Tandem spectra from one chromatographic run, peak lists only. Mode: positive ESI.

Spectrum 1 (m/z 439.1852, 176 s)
m/z:
423.1556 422.1522 415.9403 404.9044 385.4312 359.9258 346.6540 333.8381 325.1019 323.0993 291.0908 256.0651 250.9250 206.1194 204.8823 201.0577 182.9931 136.0732
I(rel):
68 85 50 68 45 47 82 48 71 48 63 42 50 56 44 100 45 45

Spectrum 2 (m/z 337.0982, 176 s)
m/z:
337.1029 308.1098 301.1267 300.0681 296.0522 264.0729 255.1105 234.1267 231.0825 218.8840 185.0975 182.0805 180.1102 166.0828 155.9776 124.0606 107.0570 98.0604
I(rel):
100 7 6 5 8 5 6 7 5 6 6 13 5 6 6 5 5 6

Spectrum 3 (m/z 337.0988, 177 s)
m/z:
331.2200 314.9707 313.2092 312.9233 283.1660 277.8851 269.9229 262.9698 241.0165 222.9977 197.1251 197.0884 193.0813 193.0416 167.1221 166.0885 158.0840 146.0680
I(rel):
71 88 79 65 71 71 74 82 74 71 76 62 62 100 100 85 79 74

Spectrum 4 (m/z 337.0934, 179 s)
m/z:
327.0421 318.1661 314.9946 307.1739 300.1140 288.8971 269.9606 269.1127 264.7639 248.8037 233.9269 230.1111 198.0558 174.0798 163.1402 162.0507 158.9158 143.1112
I(rel):
73 59 52 93 68 68 64 64 59 100 55 59 68 48 48 66 82 57

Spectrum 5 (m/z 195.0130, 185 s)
m/z:
180.0145 179.1111 166.0142 153.0594 147.0551 141.0232 137.1412 136.1206 135.0421 131.9478 131.0007 130.0944 126.0821 122.9621 97.0199
I(rel):
23 14 23 18 22 15 16 20 100 20 21 26 30 24 17

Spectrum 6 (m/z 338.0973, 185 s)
m/z:
312.0333 311.9176 303.1418 294.0144 263.9570 249.9645 245.0474 241.1154 237.9365 231.0184 229.1305 228.8703 215.0074 208.9398 182.0833 179.0789 138.0814 117.9965
I(rel):
44 39 45 46 66 32 35 54 41 32 31 35 48 38 100 32 31 31

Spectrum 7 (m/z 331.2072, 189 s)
m/z:
331.2063 329.1894 320.0677 277.0458 273.1382 266.1018 252.0496 248.9440 237.0270 232.9958 225.0105 211.0234 210.1179 192.9104 177.0004 135.0014 125.0824 107.0457
I(rel):
100 19 9 12 7 12 7 10 7 8 8 7 7 12 7 8 9 7

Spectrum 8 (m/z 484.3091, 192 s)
m/z:
484.3025 481.3365 443.1069 439.3139 438.1871 433.6757 373.1162 360.1669 343.0929 311.6659 308.0821 306.8555 221.0056 215.1347 208.9413 142.0668 97.0636 86.0971
I(rel):
100 8 9 12 12 8 10 8 11 10 7 7 9 8 9 7 9 8

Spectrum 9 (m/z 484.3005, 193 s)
m/z:
484.3000 481.1957 479.6824 477.3208 457.7680 436.0839 434.0160 433.8903 399.4069 373.9070 316.9369 304.9556 292.1415 224.0709 201.0023 178.1319 151.0956 86.0981
I(rel):
100 9 13 14 10 14 11 10 9 10 9 9 11 9 11 9 9 12

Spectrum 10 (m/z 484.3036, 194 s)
m/z:
484.2992 438.7641 438.2982 406.2303 395.9541 380.0728 336.1857 286.8693 285.9896 270.0768 221.0053 195.0684 171.1108 137.0579 126.0867 125.0958 122.0351 86.0986
I(rel):
100 10 13 10 10 10 10 9 10 10 9 12 10 11 9 10 9 9

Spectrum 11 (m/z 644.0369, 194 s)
m/z:
642.3148 641.0197 640.8420 569.7225 564.4492 560.6200 552.7050 525.0598 517.6611 494.0871 488.2064 401.1239 390.9356 389.1580 317.8864 200.0698 176.9127 159.1205
I(rel):
81 75 70 66 70 85 70 64 68 64 66 94 70 77 62 62 100 70

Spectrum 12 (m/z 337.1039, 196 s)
m/z:
337.1026 335.0997 331.2177 327.0903 315.0104 286.1178 257.1239 253.0256 243.1138 228.0962 215.0096 207.1092 204.8659 201.1022 182.0964 176.0572 133.0250 86.0951
I(rel):
100 6 7 8 6 9 14 7 6 6 10 7 6 7 7 7 6 7

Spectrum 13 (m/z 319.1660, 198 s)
m/z:
319.1689 317.1903 302.1018 301.1580 299.1418 291.1788 274.0590 273.1563 254.8426 241.0106 240.0320 204.9325 194.0821 166.0848 148.0742 134.0634 124.0750 118.0836
I(rel):
54 11 11 36 22 13 14 64 12 11 12 13 71 100 33 22 20 11

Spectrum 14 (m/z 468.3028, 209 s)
m/z:
468.3060 466.2968 446.9956 431.9848 428.0904 419.4603 405.1053 396.9554 389.9370 377.2563 354.7328 346.6827 344.1673 313.0902 300.1412 186.9228 156.0744 123.0765
I(rel):
100 27 11 11 10 12 10 10 13 10 10 9 13 11 11 11 10 11

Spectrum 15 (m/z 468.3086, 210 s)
m/z:
468.3055 466.2914 456.0042 439.5074 422.9082 419.6580 398.8806 351.2194 336.1677 298.1410 291.9993 286.1266 206.0674 180.0928 180.0353 169.0553 156.0789 118.9974
I(rel):
100 22 10 10 13 10 13 10 10 11 9 10 9 9 9 10 13 11

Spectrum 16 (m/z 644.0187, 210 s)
m/z:
644.0117 620.3981 605.5446 598.0516 554.7495 509.0549 500.4612 432.9904 423.6855 413.0884 398.7075 375.0480 351.9581 314.3055 307.1288 306.8969 268.0773 157.0825
I(rel):
100 10 10 10 12 12 10 9 9 10 9 9 11 14 9 11 11 12

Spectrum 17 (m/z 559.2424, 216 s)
m/z:
498.4808 492.4609 387.2133 354.9756 318.9469 304.1684 303.1691 264.9617 256.0771 248.0000 223.0759 194.9670 181.0971 180.1008 162.1211 156.0151 124.0745 120.0803
I(rel):
7 6 6 6 7 12 100 6 7 6 6 6 9 77 6 6 13 7

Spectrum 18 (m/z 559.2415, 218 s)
m/z:
559.2498 461.9743 456.5317 455.0754 454.4130 433.1500 432.6501 359.8220 331.9827 304.1741 303.1693 200.8928 182.0953 181.1023 180.1012 159.9680 138.0918 124.0755
I(rel):
3 2 2 2 2 3 3 2 2 19 63 3 2 13 100 2 5 13

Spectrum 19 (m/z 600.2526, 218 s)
m/z:
597.8972 587.2377 580.2298 536.8111 529.6055 488.1465 451.6550 427.0095 382.9888 372.6982 315.1379 304.1715 303.1674 299.1368 288.9225 233.1172 180.1007 124.0776
I(rel):
10 11 10 12 11 12 13 12 10 10 11 19 33 16 11 11 100 11

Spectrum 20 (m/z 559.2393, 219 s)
m/z:
516.5897 305.1791 305.0385 304.1719 304.1375 303.1695 256.0707 181.1071 180.1022 124.0739
I(rel):
2 3 2 17 2 100 3 12 75 6

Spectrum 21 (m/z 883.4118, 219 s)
m/z:
883.4070 748.0181 708.3309 660.8496 618.2541 617.2518 615.1032 591.3248 583.1118 443.5170 440.2063 439.1842 433.3967 324.0917 323.0928 291.0532 265.0327 179.0720
I(rel):
32 12 11 11 21 17 11 11 14 11 11 27 13 24 100 16 11 11

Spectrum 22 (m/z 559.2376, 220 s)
m/z:
557.3666 557.3303 549.2921 524.2133 522.3304 426.3669 391.4740 336.0198 315.0639 304.1755 303.1724 285.1656 241.0088 181.1072 180.1024 166.0858 124.0772 109.0683
I(rel):
8 9 8 10 12 11 8 8 7 32 88 8 8 16 100 7 14 8

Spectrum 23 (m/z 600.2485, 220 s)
m/z:
572.1205 536.9601 535.9724 531.3566 522.6001 503.4079 468.4644 452.2477 421.9885 392.9648 372.1140 304.1716 303.1707 299.1265 255.1419 241.0802 180.1004 119.8354
I(rel):
7 8 8 6 6 6 8 12 7 6 8 20 100 6 6 6 28 8

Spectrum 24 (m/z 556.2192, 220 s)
m/z:
509.1510 446.1415 395.0785 372.1184 343.2076 304.1722 303.1695 274.1167 227.1045 217.1047 186.1109 185.0479 181.1043 180.0993 180.0588 156.0069 152.0574 108.0437
I(rel):
8 9 8 9 8 19 100 12 9 8 8 9 24 93 10 12 8 16

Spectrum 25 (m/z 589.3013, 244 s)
m/z:
589.2964 587.2852 467.2344 466.2350 465.2241 464.2193 463.2021 462.2248 406.2015 392.1966 348.2081 346.1902 344.1721 343.1645 333.1810 299.1395 269.1276 120.0839
I(rel):
100 31 17 25 35 52 19 12 10 11 16 41 34 86 15 15 10 11

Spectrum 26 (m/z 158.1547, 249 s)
m/z:
158.1557 151.9658 136.0190 133.9655 130.0764 125.0049 106.9906 102.0906 76.9290
I(rel):
100 6 7 10 7 6 6 17 9

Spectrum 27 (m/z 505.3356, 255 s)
m/z:
505.3300 451.3267 446.7666 443.6602 436.1246 409.1926 352.8647 336.2644 335.8590 331.2370 297.1916 296.9370 286.0192 279.2403 243.2171 227.0293 178.1399 136.0105
I(rel):
100 7 7 7 7 7 5 7 7 6 7 7 5 6 7 10 7 10

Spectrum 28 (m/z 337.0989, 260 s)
m/z:
337.1031 333.2083 333.1141 307.8206 303.1343 291.9037 276.8920 273.0629 271.9675 268.9712 246.1206 239.1284 187.1007 179.0039 164.1027 151.1101 133.0167 126.0239
I(rel):
100 7 8 15 7 9 8 7 8 13 8 11 9 7 8 8 10 7

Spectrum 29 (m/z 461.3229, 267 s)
m/z:
461.3211 459.2833 458.3145 447.2485 430.2358 427.2841 421.4435 367.4240 351.1323 296.8543 288.0450 284.1729 245.1551 210.0884 190.8307 171.0909 167.0505 136.0719
I(rel):
100 5 8 5 8 7 6 6 5 6 5 4 4 6 6 4 4 5

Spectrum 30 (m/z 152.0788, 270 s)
m/z:
152.0779 150.0758 138.0652 138.0205 130.0683 129.0648 128.9882 128.0599 126.8890 126.0528 120.0564 118.0529 114.0419
I(rel):
46 54 19 18 19 100 19 16 25 21 46 24 27

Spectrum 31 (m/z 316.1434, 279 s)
m/z:
304.1719 303.1703 291.1709 271.9850 258.0630 242.0666 240.0506 222.0457 214.0760 181.0985 180.1010 180.0684 172.0473 160.0437 149.0600 136.1138 124.0755 106.0913
I(rel):
21 49 16 8 43 11 51 15 8 30 100 11 10 11 22 13 24 9

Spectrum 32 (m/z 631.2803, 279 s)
m/z:
631.2790 629.2729 509.2209 508.2048 377.1403 366.1412 365.1359 359.1294 348.1311 347.1282 341.1204 329.1190 240.0547 236.0608 222.0470 206.0461 204.0370 180.1030
I(rel):
100 11 10 10 10 10 30 10 12 54 10 10 25 10 10 9 13 14

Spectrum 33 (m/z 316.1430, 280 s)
m/z:
316.1398 304.1718 303.1716 272.0745 258.0633 256.1545 240.0532 228.1458 228.0566 222.0460 204.0312 196.0603 181.1004 180.1011 178.0555 149.0600 124.0758 121.0898
I(rel):
11 7 36 8 22 8 32 9 10 19 21 7 7 100 18 19 14 7

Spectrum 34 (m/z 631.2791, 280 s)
m/z:
631.2844 508.2180 506.1937 401.1310 383.1221 377.1414 366.1487 365.1370 359.1299 349.1387 348.1267 347.1240 341.1205 272.0812 254.0705 240.0521 232.9755 180.1012
I(rel):
100 21 13 21 8 7 8 40 11 8 9 40 8 7 11 10 11 15

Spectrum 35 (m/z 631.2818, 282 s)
m/z:
631.2827 624.9253 569.3964 547.0202 508.7516 507.2009 479.1762 401.1303 365.1375 361.1680 359.1280 357.2779 352.1109 347.1300 303.1679 190.9632 150.9889 148.0793
I(rel):
100 8 9 8 9 8 9 8 29 10 13 8 12 28 9 8 9 8

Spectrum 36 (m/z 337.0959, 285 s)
m/z:
331.2274 326.9808 322.0502 304.1237 303.1531 290.8850 286.0597 279.1510 277.1015 268.0447 264.9894 249.1591 216.0619 191.9382 181.1032 159.0025 148.9036 95.0864
I(rel):
100 31 31 59 40 46 27 28 40 27 40 35 27 26 90 29 41 28

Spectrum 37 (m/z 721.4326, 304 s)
m/z:
717.4401 703.3432 658.0289 610.8354 591.0104 583.9052 583.1052 571.1133 570.9904 526.1913 458.0075 445.0105 438.1953 437.1916 355.2192 300.9250 299.1394 187.0003
I(rel):
11 10 8 10 9 8 8 10 8 11 10 8 34 100 8 8 16 12

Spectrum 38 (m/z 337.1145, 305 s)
m/z:
331.2071 331.0928 324.1460 314.8717 310.9084 294.1337 291.0815 272.8276 269.7399 247.0138 245.1146 218.8734 189.1346 185.9612 178.0150 132.9908 118.9923 99.0797
I(rel):
50 57 76 43 81 55 52 71 64 48 67 67 100 48 64 40 64 57

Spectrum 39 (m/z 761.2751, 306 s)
m/z:
696.5430 603.1041 585.2671 494.2723 476.2170 476.1787 475.1718 328.1266 301.1445 300.1418 300.0914 299.1391 298.1226 297.1291 287.0143 251.1068 241.1318 173.1076
I(rel):
5 5 5 5 5 27 73 5 8 24 5 100 7 7 6 5 19 6

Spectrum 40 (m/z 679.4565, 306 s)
m/z:
679.4600 632.1180 631.1194 620.2636 604.6862 595.2992 580.7562 579.7480 568.9977 564.8248 423.9904 346.0272 321.0428 279.1171 248.9690 132.0081 120.0832 86.0983
I(rel):
100 7 7 9 6 6 9 6 6 7 11 7 7 6 6 6 7 6

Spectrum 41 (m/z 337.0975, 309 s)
m/z:
335.2238 334.9731 322.2628 317.9877 315.1857 286.9433 278.8854 250.1468 240.1763 229.0116 220.0134 188.9457 163.1423 159.1147 120.0798 119.0865 106.0701 85.0987
I(rel):
75 97 81 66 87 66 66 69 56 81 100 56 66 91 56 69 56 84

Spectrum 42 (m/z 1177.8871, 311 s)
m/z:
787.5988 786.5988 785.5939 376.2912 375.2905 359.2850 358.2824 357.2791 339.2700 275.2009 175.1473
I(rel):
4 17 30 2 10 3 26 100 3 2 2

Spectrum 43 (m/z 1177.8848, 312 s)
m/z:
787.5950 786.5964 785.5965 767.5820 376.2925 375.2892 359.2814 358.2821 357.2780 275.2008 195.1368 175.1449
I(rel):
5 18 34 2 2 9 3 26 100 3 2 2

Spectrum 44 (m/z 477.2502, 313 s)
m/z:
477.2542 474.3191 472.2757 467.2684 452.2520 451.2522 450.2645 449.2588 449.1649 432.2415 431.2518 423.0746 414.2495 413.2398 395.2223 372.3987 149.0964 124.0713
I(rel):
16 6 8 48 8 13 51 100 10 14 52 6 7 26 28 6 6 6

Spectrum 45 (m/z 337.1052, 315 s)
m/z:
337.1049 335.2198 333.0942 326.0954 318.1587 312.9103 303.2300 283.1156 281.2121 260.1137 257.9095 251.0473 181.9839 177.9874 170.9467 163.9246 113.1409 99.9918
I(rel):
100 11 6 9 8 13 5 6 7 9 5 6 6 5 6 7 5 8

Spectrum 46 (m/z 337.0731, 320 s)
m/z:
331.2116 326.9045 315.3391 311.0852 311.0222 296.7911 289.1829 287.0963 262.9080 216.1261 207.9177 167.0275 151.0729 149.0643 137.0559 127.1100 123.0353 84.0799
I(rel):
100 59 81 66 81 84 94 59 84 69 72 72 59 62 84 88 97 62

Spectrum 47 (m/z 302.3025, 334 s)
m/z:
302.3018 300.2784 286.2334 285.2880 285.2422 284.2922 283.2816 282.2766 268.2742 267.2887 266.2783 263.0822 254.2809 252.2735 247.9837 104.0694 97.0998 81.0720
I(rel):
35 10 8 9 13 9 19 100 7 11 9 7 10 6 9 6 5 12

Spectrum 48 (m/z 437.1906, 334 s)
m/z:
437.1920 435.1812 422.2692 397.0710 387.1644 379.2374 352.3716 300.2574 299.2567 298.0890 293.2059 288.9959 268.2673 256.0172 225.2218 213.0183 173.0185 113.0026
I(rel):
26 13 29 9 12 29 10 18 100 13 9 10 21 11 15 9 17 10

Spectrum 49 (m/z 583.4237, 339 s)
m/z:
583.4243 370.2368 349.1987 348.2088 347.2105 347.1532 331.1941 330.2047 329.2002 312.1918 311.1882 294.1819 293.1772 208.0603
I(rel):
100 2 3 9 49 2 2 13 86 15 74 4 14 2

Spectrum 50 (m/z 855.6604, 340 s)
m/z:
585.4329 584.4285 583.4247 349.2173 348.2144 347.2113 330.2044 329.1999 317.2073 312.1930 311.1892 293.1781
I(rel):
7 33 100 3 7 30 7 40 3 6 41 8

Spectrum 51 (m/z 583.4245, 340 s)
m/z:
583.4257 352.2124 348.2171 347.2122 331.1969 330.2039 329.2006 329.1441 312.1909 311.1893 311.1092 294.1773 293.1805 208.0661
I(rel):
99 3 10 55 3 12 100 3 15 94 2 3 10 3

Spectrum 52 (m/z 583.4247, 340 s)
m/z:
583.4266 542.6200 427.1113 354.1446 348.2151 347.2094 347.1786 345.1970 331.2058 330.2031 329.2012 313.1906 312.1906 311.1908 309.2358 295.2204 293.1794 162.0535
I(rel):
100 4 4 4 12 60 6 5 4 18 71 4 12 67 7 6 23 9

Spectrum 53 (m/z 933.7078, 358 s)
m/z:
637.4669 636.4595 635.4557 635.3159 373.2288 357.2155 356.2198 355.2164 355.1724 343.2233 339.2151 338.2101 337.2054 319.1938 261.1028 243.0902 121.1045
I(rel):
9 40 100 2 6 5 22 100 2 7 2 10 41 3 6 6 2

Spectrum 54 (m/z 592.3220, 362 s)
m/z:
592.3240 590.3145 466.2374 465.2387 406.2191 343.1683 303.1692 302.1583 302.1309 301.1537 299.1364 299.0992 273.1633 258.1296 229.1248 227.1116 181.1000 180.0997
I(rel):
6 4 5 5 6 4 40 17 5 100 46 5 5 5 4 4 4 36

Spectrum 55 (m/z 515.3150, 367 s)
m/z:
515.3162 478.3229 460.2498 459.2465 459.1914 360.1825 313.2774 296.9486 257.2501 228.9787 180.9586 162.9432 146.9805 146.9532 124.9976 104.1074 95.0896 86.0980
I(rel):
100 5 6 60 3 3 12 3 3 4 8 8 5 3 3 61 3 7

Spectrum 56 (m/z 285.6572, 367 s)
m/z:
277.1518 276.8844 276.7959 275.1575 274.2245 269.9317 269.1633 268.1464 266.1467 265.7975 240.7868 185.0707 184.0726 181.0249 180.9583 136.9328 104.1066 76.0429
I(rel):
61 31 30 52 25 24 24 29 42 22 32 22 100 22 40 67 22 33

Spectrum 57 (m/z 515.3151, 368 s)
m/z:
515.3158 501.0963 486.2768 460.2538 459.2469 459.1609 415.2255 314.2817 313.2757 278.9383 254.9954 250.2521 212.0507 210.9655 184.0730 146.9835 136.9297 104.1073
I(rel):
100 4 4 11 67 5 5 3 18 4 4 3 6 4 8 19 6 82

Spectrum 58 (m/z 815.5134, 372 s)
m/z:
815.5132 813.6936 813.1957 741.5120 662.5786 555.3275 516.1441 508.4518 486.7823 460.3855 419.1836 335.6532 313.2118 264.2556 240.1057 184.0702 125.0019 82.0741
I(rel):
31 10 6 6 6 7 5 5 5 8 16 8 7 5 5 100 9 7

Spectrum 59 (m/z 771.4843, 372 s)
m/z:
771.4862 735.8661 714.1152 690.4041 685.3945 603.1512 599.1096 598.7371 488.2972 476.2487 391.2455 380.3193 340.8604 301.7733 250.9212 201.0052 199.0947 184.0710
I(rel):
100 7 6 6 10 7 7 6 6 9 7 6 6 6 6 7 8 11

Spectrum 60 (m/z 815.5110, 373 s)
m/z:
815.5144 813.6892 792.4053 743.7424 732.2355 729.4140 707.3557 667.1121 607.7932 574.2745 557.2531 520.1750 518.3242 421.1888 235.1662 185.0781 184.0731 104.0916
I(rel):
74 13 4 6 6 8 6 4 6 5 5 5 6 4 5 12 100 4

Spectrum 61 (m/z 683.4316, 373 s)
m/z:
683.4313 646.2901 643.2426 640.8032 597.3254 563.2958 488.8548 435.2258 388.3251 373.0261 324.0792 314.8863 287.1398 271.1521 205.0445 195.9598 184.0911 152.1370
I(rel):
100 10 9 8 13 15 9 13 10 9 7 8 8 10 8 7 11 9

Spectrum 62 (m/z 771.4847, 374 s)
m/z:
771.4872 741.5776 653.0793 651.0253 634.3913 571.2788 475.7391 451.2153 447.1748 347.1754 331.2223 303.1325 286.9534 247.2015 177.0347 171.0669 162.9445 104.1104
I(rel):
100 3 6 4 4 3 5 3 4 3 3 3 3 4 4 3 3 14

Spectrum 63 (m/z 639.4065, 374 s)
m/z:
639.4084 592.2533 590.8527 553.2829 524.4708 513.2830 505.7451 345.2055 344.2732 295.0593 288.0316 287.1404 265.0160 257.1360 186.0841 142.0590 140.9934 104.1059
I(rel):
100 3 2 4 3 3 2 3 2 3 3 2 2 2 3 2 2 4

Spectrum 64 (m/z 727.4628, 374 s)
m/z:
727.4593 641.3479 631.7980 630.3021 537.2021 519.2674 474.2708 464.2529 451.0355 443.7365 364.0634 319.1766 292.8971 281.1183 243.1237 184.0708 122.0297 82.9419
I(rel):
100 4 4 4 2 4 3 3 3 2 4 3 2 3 3 4 3 2

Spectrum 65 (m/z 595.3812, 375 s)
m/z:
595.3833 575.3495 565.9895 564.4610 551.1969 509.2673 469.2381 445.2628 437.1856 342.2494 310.2112 303.1753 301.1604 267.0643 259.1153 254.1482 167.0951 104.1044
I(rel):
100 2 2 3 3 4 3 3 2 3 2 4 4 2 2 3 3 4

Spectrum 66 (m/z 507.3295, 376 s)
m/z:
507.3288 505.3067 486.5364 451.2114 443.5067 443.1465 442.7407 438.9860 421.2356 400.2462 330.2749 313.2744 288.1466 285.1786 237.0949 178.0113 144.0969 100.0754
I(rel):
100 5 4 4 5 4 5 4 10 5 5 4 5 6 4 4 4 4

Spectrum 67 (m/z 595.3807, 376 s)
m/z:
595.3824 577.2828 517.5157 510.2627 509.2625 449.1782 431.1535 378.6928 344.1378 339.2868 331.1763 303.1682 302.1515 301.1518 298.9406 199.0852 163.1167 155.0654
I(rel):
100 2 2 3 2 2 1 2 2 2 2 2 2 2 1 2 1 2

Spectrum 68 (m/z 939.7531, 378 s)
m/z:
641.4937 640.4915 639.4882 376.2438 375.2418 358.2343 357.2310 345.2376 340.2238 339.2206 322.2148 321.2098
I(rel):
9 42 100 4 22 8 49 12 8 41 3 9

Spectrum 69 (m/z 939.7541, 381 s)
m/z:
641.4928 640.4910 639.4872 376.2445 375.2408 358.2343 357.2310 345.2377 340.2241 339.2203 321.2100
I(rel):
8 37 100 4 21 8 44 9 9 42 10

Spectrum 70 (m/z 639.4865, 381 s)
m/z:
639.4883 380.2521 377.2381 376.2460 375.2411 362.2361 358.2313 357.2310 357.1676 341.2265 340.2253 339.2195 337.1014 322.2125 321.2085 319.1961
I(rel):
100 1 2 4 32 2 11 67 2 1 10 67 2 3 13 1

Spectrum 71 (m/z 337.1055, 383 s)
m/z:
337.1036 293.9995 277.1450 276.8969 245.2289 239.1843 235.1589 227.1412 227.0546 165.9977 147.1160 131.0291 120.0283 105.1029
I(rel):
100 8 5 5 6 6 6 6 6 5 7 6 5 8

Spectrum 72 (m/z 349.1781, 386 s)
m/z:
349.1772 347.2568 334.6679 324.9866 313.0659 299.0051 298.0766 277.1580 276.0725 137.0268 135.1131 122.0682 85.0252 84.0806
I(rel):
100 6 6 6 10 6 7 9 7 10 7 8 7 7

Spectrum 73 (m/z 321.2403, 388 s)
m/z:
321.2392 319.2221 296.1329 264.9685 247.1361 179.1055 157.0982 155.1418 130.1319 129.0703 121.0617 120.9378
I(rel):
100 12 5 4 3 4 3 4 3 4 5 3

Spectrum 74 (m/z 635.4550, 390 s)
m/z:
635.4562 487.3922 440.7402 375.2328 374.2371 373.2261 373.0324 359.2081 357.2258 356.2241 355.2143 349.1844 343.3416 337.2051 337.1024 335.1771 322.2396 321.2376
I(rel):
85 6 6 8 13 71 6 7 10 27 100 9 6 32 17 6 13 23

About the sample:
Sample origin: Homo sapiens
MS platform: impact
Study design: Fecal metabolomics of healthy rural infants sampled repeatedly over a series of study visits in a legume supplementation study. The design supports comparing metabolite profiles across study days within the same infants.
Sample: method: C18 reverse phase, ESI positive, Maxis Impact HD; time: day 0; material: feces; extract: ethanol-water (9:1); clinical group: healthy
Data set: Malawi Legume Study
Repository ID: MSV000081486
